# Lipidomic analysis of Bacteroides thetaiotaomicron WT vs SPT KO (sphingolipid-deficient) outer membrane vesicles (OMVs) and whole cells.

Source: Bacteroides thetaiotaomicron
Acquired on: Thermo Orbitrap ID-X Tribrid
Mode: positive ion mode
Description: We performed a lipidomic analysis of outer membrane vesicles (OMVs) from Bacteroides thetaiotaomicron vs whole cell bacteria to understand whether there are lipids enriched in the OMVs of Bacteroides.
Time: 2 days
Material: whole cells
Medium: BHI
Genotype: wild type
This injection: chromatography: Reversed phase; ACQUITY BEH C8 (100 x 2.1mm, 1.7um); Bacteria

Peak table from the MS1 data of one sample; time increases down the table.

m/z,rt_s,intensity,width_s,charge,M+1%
815.474,433,6.9e4,3,-,-
498.346,433,3.7e5,11,1,31
388.355,433,1.6e5,3,1,29
519.275,433,1.1e5,6,1,26
740.891,433,5.5e4,2,2,102
832.501,433,5.5e4,3,-,-
463.309,433,1.4e5,7,1,23
509.351,433,8.3e4,5,-,-
811.460,433,7.8e4,5,-,-
477.325,433,7.8e4,6,1,31
983.614,433,7.0e4,4,1,67
481.320,433,6.4e4,8,-,-
491.340,433,5.5e4,6,-,-
523.367,434,6.0e4,3,-,-
1005.379,434,5.7e4,5,1,51
799.435,434,3.7e5,5,1,47
875.421,434,2.2e5,5,1,36
796.426,434,2.0e5,3,2,56
774.445,434,1.7e5,2,2,75
929.393,434,1.6e5,6,1,38
785.435,434,1.3e5,3,2,67
536.465,434,1.1e5,6,1,45
793.920,434,1.0e5,3,-,-
878.395,434,1.0e5,6,1,31
965.364,434,9.3e4,5,1,49
943.409,434,9.2e4,7,1,51
852.455,434,8.6e4,5,1,34
535.433,434,8.2e4,7,1,33
867.423,434,7.2e4,5,1,51
853.440,434,6.8e4,5,-,-
991.363,434,6.2e4,6,1,54
851.376,434,5.9e4,5,-,-
923.376,435,2.2e5,6,1,46
937.391,435,1.5e5,6,1,43
814.412,435,1.2e5,3,2,83
514.483,435,5.9e4,5,-,-
788.976,435,1.0e5,5,2,109
846.550,435,7.4e4,3,1,56
664.455,435,6.3e4,5,-,-
661.479,435,1.5e5,6,-,-
